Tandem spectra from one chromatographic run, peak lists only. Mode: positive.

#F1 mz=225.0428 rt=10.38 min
++++ (>50%): 104.9646,207.2194,208.9619 | ++ (5-20%): 111.1336,123.0174,127.0248,137.1223,141.0714,149.1625,165.1065,169.0736,189.1880,206.2061,211.0367

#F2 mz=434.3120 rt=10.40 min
++++ (>50%): 350.2246 | +++ (20-50%): 376.3400,416.2802,425.3190 | ++ (5-20%): 211.1082,320.9419,323.0353,332.2625,333.2001,371.1121,374.1453,402.3364,417.3243,425.9388

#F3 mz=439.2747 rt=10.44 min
++++ (>50%): 394.3320 | +++ (20-50%): 393.4488,422.3758 | ++ (5-20%): 421.2982 | + (<5%): 379.3125,381.3111,383.2950

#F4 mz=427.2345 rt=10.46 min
++++ (>50%): 269.1902 | +++ (20-50%): 129.0808,315.3478,409.2947,410.2751 | ++ (5-20%): 110.9698,140.1036,185.1889,223.1638,287.2631,311.3645,367.3183,392.4295,395.6719

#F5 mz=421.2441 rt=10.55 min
++++ (>50%): 319.2085,376.3363 | ++ (5-20%): 337.2387 | + (<5%): 375.3833,403.3863

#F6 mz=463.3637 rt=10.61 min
++++ (>50%): 446.3273,455.1446 | +++ (20-50%): 376.3924 | ++ (5-20%): 403.3107,404.2697,421.3615,427.2442,441.1225,444.7361,447.5241,454.2363,455.9833 | + (<5%): 405.3811,410.2712

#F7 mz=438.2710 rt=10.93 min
++++ (>50%): 309.2000,375.2468,393.2569 | +++ (20-50%): 308.1961 | ++ (5-20%): 291.1916,392.2535 | + (<5%): 106.0781,128.9546,180.0879,374.2407,400.3757

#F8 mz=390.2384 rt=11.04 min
++++ (>50%): 306.2206 | ++ (5-20%): 307.2129,372.2706 | + (<5%): 223.1673,362.3615,373.3404

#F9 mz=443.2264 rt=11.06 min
++++ (>50%): 425.2813,426.2079 | +++ (20-50%): 255.1864,311.2488,327.2320,383.2952,385.3381,398.3582 | ++ (5-20%): 253.1374,313.1744,387.2141,393.3472,397.3861,416.4571

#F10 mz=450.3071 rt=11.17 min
++++ (>50%): 392.3018 | +++ (20-50%): 432.4355 | ++ (5-20%): 327.3967,338.0448,362.3931,365.1768,374.0906,377.3335,390.4448,394.1813,405.3410,414.4148,418.3567,433.3897

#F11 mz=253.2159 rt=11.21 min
++++ (>50%): 235.1317 | +++ (20-50%): 217.1246 | ++ (5-20%): 137.1048,141.1255,151.1735,177.0855,193.1455,195.0921,207.1157,221.0561,236.2343 | + (<5%): 123.0955,139.1644,197.1638

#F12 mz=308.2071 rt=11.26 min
++++ (>50%): 207.1129,224.1393 | ++ (5-20%): 266.9904,290.1801,291.1624 | + (<5%): 90.1049,173.7886,181.7874,247.1134

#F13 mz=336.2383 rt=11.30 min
++++ (>50%): 291.1271,318.2785 | +++ (20-50%): 308.2305 | ++ (5-20%): 195.1815,217.1731,222.1030,235.1467,262.3107,264.1192,266.2549,280.2979,290.0210,300.2078,319.1273

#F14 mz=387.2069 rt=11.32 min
++++ (>50%): 369.4026 | +++ (20-50%): 189.1976,303.1457,313.3445,327.2508,331.2159 | ++ (5-20%): 226.2500,301.2422,329.3795,341.1126,343.3415,359.3034,361.1252,370.4315

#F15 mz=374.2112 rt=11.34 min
++++ (>50%): 329.2382 | +++ (20-50%): 290.2401,311.3152,356.3733,357.4110 | ++ (5-20%): 289.1934,291.1500,293.3033,314.2388,319.1570,321.2206,330.3644,339.2857,365.9464

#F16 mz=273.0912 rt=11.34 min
++++ (>50%): 273.0909 | + (<5%): 149.0601,217.1229,255.1745

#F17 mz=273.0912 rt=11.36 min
++++ (>50%): 217.1728,255.2307 | +++ (20-50%): 189.0566,201.1982,213.0341,215.0746,231.1167 | ++ (5-20%): 187.0399,191.0274,203.0465,209.1274,227.2843,245.2214,256.2333

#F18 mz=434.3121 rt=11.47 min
++++ (>50%): 376.3891,416.2920,417.4208 | +++ (20-50%): 165.0429,313.2234,322.1646,322.9991,325.0231,350.2811,375.3866,389.2592,391.0074,399.2674,425.4813

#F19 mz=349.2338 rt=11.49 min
++++ (>50%): 331.2792 | +++ (20-50%): 313.3155 | ++ (5-20%): 121.0924,123.0889,149.0459,199.1840,205.2128,247.1695,265.1598,271.2811,291.0938,303.3338,311.1604,340.8619

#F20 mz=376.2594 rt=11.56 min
++++ (>50%): 293.2463,302.3302,358.3965,359.3432 | ++ (5-20%): 209.2430,232.9419,273.2500,279.3250,313.2731,320.9392,332.3047,334.7298,344.1995,367.4211

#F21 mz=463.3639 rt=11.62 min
++++ (>50%): 418.4008,446.2601 | +++ (20-50%): 376.3140,445.2989 | ++ (5-20%): 128.9881,319.3374,379.1548,387.4409,403.3447,404.4271,405.3613,419.1782,451.8387,454.7317

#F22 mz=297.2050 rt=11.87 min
++++ (>50%): 279.1999 | ++ (5-20%): 113.0919,157.1210,193.1866,205.1860,219.1636,233.2815,237.1603,247.1778,251.2265,261.2179,265.2299,280.2064,281.1467

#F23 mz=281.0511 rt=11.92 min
++++ (>50%): 263.1787 | +++ (20-50%): 245.1700 | ++ (5-20%): 122.9726,169.0980,175.1264,179.2052,197.0584,205.1138,207.1632,211.1966,221.1181,223.1178,239.2235,264.7339

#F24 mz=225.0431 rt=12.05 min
++++ (>50%): 207.1278 | +++ (20-50%): 104.9779,123.0930,209.0041 | ++ (5-20%): 97.0442,109.1080,111.1142,125.1540,149.1670,155.1637,165.1269,183.0255,184.0080,189.2251

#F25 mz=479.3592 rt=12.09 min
++++ (>50%): 392.3458 | ++ (5-20%): 273.1767,367.3663,393.4186,419.4107,421.2098,461.4603,462.4688 | + (<5%): 405.3920,436.2992,443.3780,449.1977,470.4635,472.9062

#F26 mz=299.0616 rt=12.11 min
++++ (>50%): 281.2787 | +++ (20-50%): 99.1332,177.0533,197.1007,199.0535,225.1809,239.1339,253.1942 | ++ (5-20%): 183.1378,243.2888,263.1872,267.2512,282.2422,283.0347

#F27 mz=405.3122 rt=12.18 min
++++ (>50%): 170.1024 | +++ (20-50%): 169.0859,349.1884,387.2894 | ++ (5-20%): 369.3237,397.0236 | + (<5%): 171.0594,247.1783,265.2876,306.7644,320.0982,345.1795,373.3425,388.4138

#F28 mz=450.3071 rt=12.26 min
++++ (>50%): 392.3936,432.4454 | +++ (20-50%): 433.5077 | ++ (5-20%): 365.1190,366.3629,377.3186,390.3329,391.7060,405.2787,414.3452,415.4480,418.2220,441.3749,442.5396

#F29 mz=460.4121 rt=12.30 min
++++ (>50%): 348.3498 | +++ (20-50%): 321.3266 | ++ (5-20%): 140.0983,415.2739,442.3898,443.3740 | + (<5%): 322.3815,347.3576,374.9144,403.3731,404.3778,451.9250

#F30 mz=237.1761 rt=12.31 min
++++ (>50%): 195.0360 | +++ (20-50%): 116.9679,237.1729 | ++ (5-20%): 105.0333,134.9784,219.1166 | + (<5%): 152.0781,152.9892,153.0817,166.0940,167.0972,181.1133,219.1372,219.1625

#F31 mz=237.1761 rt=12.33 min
++++ (>50%): 195.0727,219.1610 | +++ (20-50%): 181.1925 | ++ (5-20%): 83.0779,111.0156,153.1700,163.1416,166.0152,167.1674,177.1575,179.1410,191.1840,201.2127,209.2352

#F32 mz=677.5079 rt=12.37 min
++++ (>50%): 538.4548 | +++ (20-50%): 565.4956 | ++ (5-20%): 474.5757,556.6508,572.6978,630.6083,643.7111,645.7033,659.2916 | + (<5%): 426.4389,539.5734,564.6671,593.3468,633.7867

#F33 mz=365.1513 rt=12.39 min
++++ (>50%): 347.2673 | +++ (20-50%): 307.3486 | ++ (5-20%): 185.2053,197.1185,207.1904,225.2488,301.3687,305.2124,319.3501,321.3101,323.2707,333.3188,337.3814 | + (<5%): 249.1921

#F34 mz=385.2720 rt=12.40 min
++++ (>50%): 105.9990,133.0741,194.0167,211.8294,271.2326,272.2419,336.9200,339.1662

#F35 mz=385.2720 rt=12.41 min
++++ (>50%): 367.2116 | +++ (20-50%): 325.1133,329.1644,339.2383,340.4042,368.2285 | ++ (5-20%): 187.1785,241.2490,265.1464,282.2636,307.1756,327.1046,343.1919,349.2710

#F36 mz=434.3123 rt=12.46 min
++++ (>50%): 279.2993,322.9403,376.3309,416.4229,417.3910 | +++ (20-50%): 321.0605,371.2813,372.1533,374.2172,389.3515 | ++ (5-20%): 325.0313,332.3695,390.7047,399.2286

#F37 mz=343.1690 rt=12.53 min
++++ (>50%): 105.0333 | +++ (20-50%): 105.0697,240.2322 | ++ (5-20%): 95.0570,111.0520,145.0647,150.1852,223.1122,223.2502,283.9859,291.9395 | + (<5%): 97.9765

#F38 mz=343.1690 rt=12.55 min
++++ (>50%): 240.2303,325.2094 | +++ (20-50%): 221.1248,223.1181 | ++ (5-20%): 149.0929,239.0803,241.2510,243.1050,269.2735,283.1929,297.2147,299.2998,311.1910,326.2625

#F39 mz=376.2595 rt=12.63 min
++++ (>50%): 292.3080,358.2774 | +++ (20-50%): 293.2686,359.3099 | ++ (5-20%): 233.1816,289.2370,303.2563,306.3348,316.1830,318.2770,326.7956,331.3768,334.1688,341.3324

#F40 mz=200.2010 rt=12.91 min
++++ (>50%): 200.2009 | + (<5%): 102.0911

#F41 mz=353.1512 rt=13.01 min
++++ (>50%): 335.3495 | +++ (20-50%): 231.1483 | ++ (5-20%): 149.0796,163.1225,197.1181,251.2080,267.1795,270.2573,271.2956,279.2751,293.3583,307.2904,323.1632,336.4023

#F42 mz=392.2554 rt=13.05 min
++++ (>50%): 307.1843,308.1938 | +++ (20-50%): 374.2429 | ++ (5-20%): 207.1131,306.1810

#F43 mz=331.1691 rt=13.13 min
++++ (>50%): 271.3019,295.2049,313.1985 | +++ (20-50%): 253.0840 | ++ (5-20%): 132.9494,149.1691,207.1839,209.1679,235.1527,246.8989,255.1251,270.2783,285.2898,303.3612

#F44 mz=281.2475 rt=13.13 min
++++ (>50%): 281.2455 | +++ (20-50%): 95.0853,123.1163,263.2365 | ++ (5-20%): 105.0335,113.0591,121.1008,135.1174,231.9241,241.0810,243.1130,245.2242,271.2747

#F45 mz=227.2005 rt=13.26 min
++++ (>50%): 97.1009,100.1116,109.1007,111.1167,125.1320,209.1893 | +++ (20-50%): 95.0854,121.1009,123.1154,128.9530,168.1582,181.1941,184.1013,199.1106

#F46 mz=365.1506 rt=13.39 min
++++ (>50%): 347.2579 | +++ (20-50%): 305.2886,307.3343 | ++ (5-20%): 149.0354,165.1052,239.1686,281.2501,291.3600,309.2670,319.2536,323.2999,324.2407,348.3043 | + (<5%): 177.1896

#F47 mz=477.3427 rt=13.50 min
++++ (>50%): 102.1274 | +++ (20-50%): 128.9531 | ++ (5-20%): 211.8667,265.1793,268.2635,355.8843,441.1462 | + (<5%): 93.9426,118.0638,207.7840,332.4098

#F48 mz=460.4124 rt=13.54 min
++++ (>50%): 348.3150 | +++ (20-50%): 321.3429,443.3440 | ++ (5-20%): 140.0780,347.3513,349.3378,375.3829,397.2295,400.4760,402.3018,404.4671,445.3805 | + (<5%): 271.1797,286.1519

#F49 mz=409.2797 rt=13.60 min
++++ (>50%): 391.2984 | +++ (20-50%): 392.3685 | ++ (5-20%): 169.1284,287.1390,307.2633,335.3057,346.2749,349.1440,351.2975,353.2523,364.7747,373.3427,377.3012,380.3629

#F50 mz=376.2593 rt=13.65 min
++++ (>50%): 358.3320 | +++ (20-50%): 293.1292,359.2502 | ++ (5-20%): 291.1522,294.2035,303.3065,313.2827,316.3192,330.2851,331.2815,334.3364,335.3774,340.8580,348.3229

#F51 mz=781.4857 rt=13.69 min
++++ (>50%): 390.2335 | +++ (20-50%): 723.3176,763.6177 | ++ (5-20%): 305.2115,306.1806,426.1345,497.2502,580.9418,719.5848,721.4186,737.2686,759.6523,762.8506,764.3121

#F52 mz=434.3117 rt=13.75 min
++++ (>50%): 416.3344 | +++ (20-50%): 322.7660,374.9179,376.2940,417.3451 | ++ (5-20%): 323.8999,335.1617,349.2556,379.2941,388.4005,402.3296,405.3271,425.0304,425.8116

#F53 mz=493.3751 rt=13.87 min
++++ (>50%): 392.3350,475.4027 | +++ (20-50%): 102.0870,411.1387,433.4062 | ++ (5-20%): 372.3796,391.3229,415.1237,430.9206,435.2925,448.2558,449.1954,476.4426,484.7422

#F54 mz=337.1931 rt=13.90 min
++++ (>50%): 319.2608 | +++ (20-50%): 281.2072,301.3382 | ++ (5-20%): 135.0988,151.1386,153.0690,177.1214,191.2419,195.2257,225.1403,249.2417,277.2466,291.3240,309.1495

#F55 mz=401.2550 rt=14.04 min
++++ (>50%): 301.1534 | +++ (20-50%): 300.1364 | ++ (5-20%): 198.9797,200.0656,201.1282,299.1381,356.1834,383.3546 | + (<5%): 340.8339,343.2830,355.2841,384.2591

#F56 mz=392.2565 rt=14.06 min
++++ (>50%): 307.1842,308.1865 | +++ (20-50%): 306.1807 | ++ (5-20%): 374.2434 | + (<5%): 223.1273,309.1693,364.2490

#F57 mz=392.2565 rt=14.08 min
++++ (>50%): 307.2461,374.3224 | +++ (20-50%): 308.2252 | ++ (5-20%): 290.2070,306.2606 | + (<5%): 289.1981,309.2122,363.3190

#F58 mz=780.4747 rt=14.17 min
++++ (>50%): 511.3134,721.6786,730.0920,736.8831,763.5406 | +++ (20-50%): 184.0322,397.3411,653.5992,678.6335,680.3943,682.7002,695.3066,720.1703,762.6465

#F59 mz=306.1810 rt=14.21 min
++++ (>50%): 222.1441,223.0755,288.3267 | +++ (20-50%): 184.2146 | ++ (5-20%): 139.0499,151.1654,250.2122,289.2716 | + (<5%): 111.0647,155.1759,161.1422,180.1733,223.9230,270.2056

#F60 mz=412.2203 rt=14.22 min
++++ (>50%): 355.1503,356.1580,412.2203 | +++ (20-50%): 313.1522 | + (<5%): 257.0894,328.1635,369.2143

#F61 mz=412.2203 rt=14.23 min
++++ (>50%): 356.2005 | +++ (20-50%): 355.2007 | ++ (5-20%): 313.1538,357.2027,369.2640 | + (<5%): 367.3425,394.4060,395.4117

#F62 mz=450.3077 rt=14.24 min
++++ (>50%): 308.1958,392.2546 | +++ (20-50%): 374.2450,391.2248 | ++ (5-20%): 150.8136,198.7710,226.0947,271.1161,303.0604,339.3014,341.7188,358.2090,390.0500,447.3355

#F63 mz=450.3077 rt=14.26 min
++++ (>50%): 392.3081 | +++ (20-50%): 391.1846,433.4467 | ++ (5-20%): 370.3988,387.3327,390.1463,394.2296,405.1860,414.3530,418.4338 | + (<5%): 281.3278,348.9191,365.3304,434.5120

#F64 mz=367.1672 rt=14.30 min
++++ (>50%): 309.1741,349.2815 | +++ (20-50%): 307.2979 | ++ (5-20%): 123.0750,245.0334,253.1759,311.2993,321.2657,331.3293,340.2106,350.3206 | + (<5%): 223.2539,251.2729,281.1878

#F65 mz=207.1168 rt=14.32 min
++++ (>50%): 129.0453 | +++ (20-50%): 91.0124 | ++ (5-20%): 123.0680,137.1281,151.1118,189.2238 | + (<5%): 109.0775,165.2021,166.0528,166.8704,179.1575

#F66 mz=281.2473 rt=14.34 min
++++ (>50%): 281.2455 | +++ (20-50%): 263.2366 | ++ (5-20%): 95.0850,97.1009,109.1008,121.1014,123.1171,135.1168,145.0997,161.1339,163.1472,223.2044,235.2414,245.2259

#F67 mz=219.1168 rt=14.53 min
++++ (>50%): 91.0634,141.0536 | +++ (20-50%): 163.1435 | ++ (5-20%): 83.0637,135.0707,159.0876,173.0599,177.1719,178.0702,191.1559,201.1114,202.1252 | + (<5%): 121.1172,125.0357

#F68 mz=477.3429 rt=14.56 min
++++ (>50%): 390.2651 | ++ (5-20%): 417.2451,432.3852,459.3050,460.4037,469.0287 | + (<5%): 102.1386,364.2324,376.2705,393.1262,418.1447,419.2456,435.3259

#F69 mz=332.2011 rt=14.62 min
++++ (>50%): 219.0962,255.1337,314.1549,315.1596 | +++ (20-50%): 246.9818,272.1133,288.0815,290.3018,297.2208 | ++ (5-20%): 183.1404,204.2307,230.1936,248.2135,274.8548

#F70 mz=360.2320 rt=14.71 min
++++ (>50%): 342.2818,343.2204 | +++ (20-50%): 301.1221,315.3097,318.1418 | ++ (5-20%): 105.0185,181.1271,234.1892,257.2664,281.3505,297.1760,316.2806,324.3654,350.0227

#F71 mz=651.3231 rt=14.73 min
++++ (>50%): 549.4142,567.3058,591.3836,607.6292,633.4398 | +++ (20-50%): 305.2494,376.3554,566.3088,593.4435,639.8089,642.5637 | ++ (5-20%): 329.0399,461.2485,471.5094

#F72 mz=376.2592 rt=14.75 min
++++ (>50%): 358.3644 | +++ (20-50%): 359.2891 | ++ (5-20%): 233.0167,241.1996,251.2007,275.2419,291.0342,292.1090,293.3046,294.3054,302.3380,319.3983,331.3187 | + (<5%): 210.2474

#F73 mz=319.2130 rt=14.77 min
++++ (>50%): 197.1293,263.1481,301.2389 | ++ (5-20%): 137.1632,149.1618,151.1474,165.0435,179.1229,207.1304,283.3069,302.2399 | + (<5%): 169.1481,191.2296,219.1137

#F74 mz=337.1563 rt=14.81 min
++++ (>50%): 319.3821 | ++ (5-20%): 123.1382,149.1903,181.1663,209.2505,245.2502,249.1759,277.3331,279.3181,281.1582,309.3326 | + (<5%): 121.1629,243.2507,320.3835

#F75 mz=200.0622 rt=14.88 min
++++ (>50%): 200.0621 | ++ (5-20%): 200.2015 | + (<5%): 199.0542,200.0057,200.0144,200.0229,200.0311,200.1005,200.1072,200.1256,200.1604,200.2371

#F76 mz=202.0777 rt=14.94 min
++++ (>50%): 202.0777 | ++ (5-20%): 142.1590

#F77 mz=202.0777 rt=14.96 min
++++ (>50%): 142.1784,184.1876 | +++ (20-50%): 185.0489 | ++ (5-20%): 143.1142,160.2016,160.9596 | + (<5%): 198.1695

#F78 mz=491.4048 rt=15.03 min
++++ (>50%): 361.1564,417.2186 | +++ (20-50%): 305.0938 | ++ (5-20%): 263.0466,307.1094,319.1089,363.1714,375.1718 | + (<5%): 128.9538,251.0460,269.1848,270.2436

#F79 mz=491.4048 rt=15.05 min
++++ (>50%): 473.3732 | +++ (20-50%): 417.3252,435.2939 | + (<5%): 474.3610,483.0050

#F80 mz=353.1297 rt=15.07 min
++++ (>50%): 335.2216 | +++ (20-50%): 138.0907,297.1979 | ++ (5-20%): 111.0354,153.0614,165.2102,231.2175,249.1984,269.0394,279.2801,303.3340,309.3379,333.6837,336.2070

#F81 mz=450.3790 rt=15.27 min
++++ (>50%): 433.4306 | +++ (20-50%): 289.2014 | ++ (5-20%): 145.0758,405.4731,432.4767 | + (<5%): 217.1888,361.3333,365.2721,366.1953,390.2525,391.2762,393.1483,414.7568,431.7222

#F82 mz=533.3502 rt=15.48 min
++++ (>50%): 195.0591,515.4568,516.3763 | +++ (20-50%): 459.4727,473.3021,475.3035,488.3678,489.4274,524.7086,525.4497 | ++ (5-20%): 448.2652,457.3767,461.3849,501.4568

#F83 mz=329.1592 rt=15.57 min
++++ (>50%): 98.9838,268.2631 | +++ (20-50%): 187.1120,209.0955 | ++ (5-20%): 128.9537,149.0593,174.9921,213.8720,226.8855,269.1901 | + (<5%): 129.0194,175.9664,325.3811

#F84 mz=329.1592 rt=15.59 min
++++ (>50%): 273.0254 | +++ (20-50%): 212.9821,253.0621,268.2218,269.1024,311.2936 | ++ (5-20%): 187.1255,209.0916,217.0757,245.1474,250.9895,259.2261 | + (<5%): 174.9874,301.2890

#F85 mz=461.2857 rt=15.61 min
++++ (>50%): 348.4033,443.2946 | +++ (20-50%): 349.3283,401.3242,403.4289,444.3699 | ++ (5-20%): 140.0606,329.1817,339.2603,347.7865,377.4360,417.8829,425.2795,426.0669

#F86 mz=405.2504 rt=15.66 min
++++ (>50%): 303.1813,375.2513 | +++ (20-50%): 291.1942 | ++ (5-20%): 321.1920 | + (<5%): 135.0665,219.1240,405.2487

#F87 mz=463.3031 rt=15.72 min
++++ (>50%): 405.3518,454.8630 | +++ (20-50%): 370.8123,376.4045,445.3954,446.2948,455.4938 | ++ (5-20%): 342.0208,362.3267,375.4480,400.4844,403.2862,420.6563,456.1268

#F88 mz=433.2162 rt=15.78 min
++++ (>50%): 193.1012 | +++ (20-50%): 98.9839 | ++ (5-20%): 105.0333,115.0541 | + (<5%): 210.9502

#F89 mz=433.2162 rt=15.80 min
++++ (>50%): 415.2260 | +++ (20-50%): 105.0394,309.1655 | ++ (5-20%): 193.1206,313.2545,321.0297,322.9792,375.4081,416.3476,424.0978,425.0050 | + (<5%): 311.1491,373.3611,388.3950

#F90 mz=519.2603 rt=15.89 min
++++ (>50%): 390.4482,501.3167 | +++ (20-50%): 407.2317,431.4818,459.5512,461.3475,475.3734,502.4358,510.4568 | ++ (5-20%): 383.2673,391.4499,443.3460,458.2457,492.9525

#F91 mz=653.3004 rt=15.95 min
++++ (>50%): 597.3510 | ++ (5-20%): 541.2375,579.3532,598.3021,635.4866,636.5862 | + (<5%): 551.3238,568.3646,581.4703,595.3632,608.5458,644.7196

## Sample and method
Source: Homo sapiens
Acquired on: LTQ Orbitrap Velos
Preparation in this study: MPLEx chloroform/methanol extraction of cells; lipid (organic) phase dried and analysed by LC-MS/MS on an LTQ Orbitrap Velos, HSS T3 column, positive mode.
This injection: material: primary lung fibroblasts; treatment: icMERS-CoV infection; method: lipidomics LC-MS/MS, positive mode, HSS T3, LTQ Orbitrap Velos; time: 24 h
Study: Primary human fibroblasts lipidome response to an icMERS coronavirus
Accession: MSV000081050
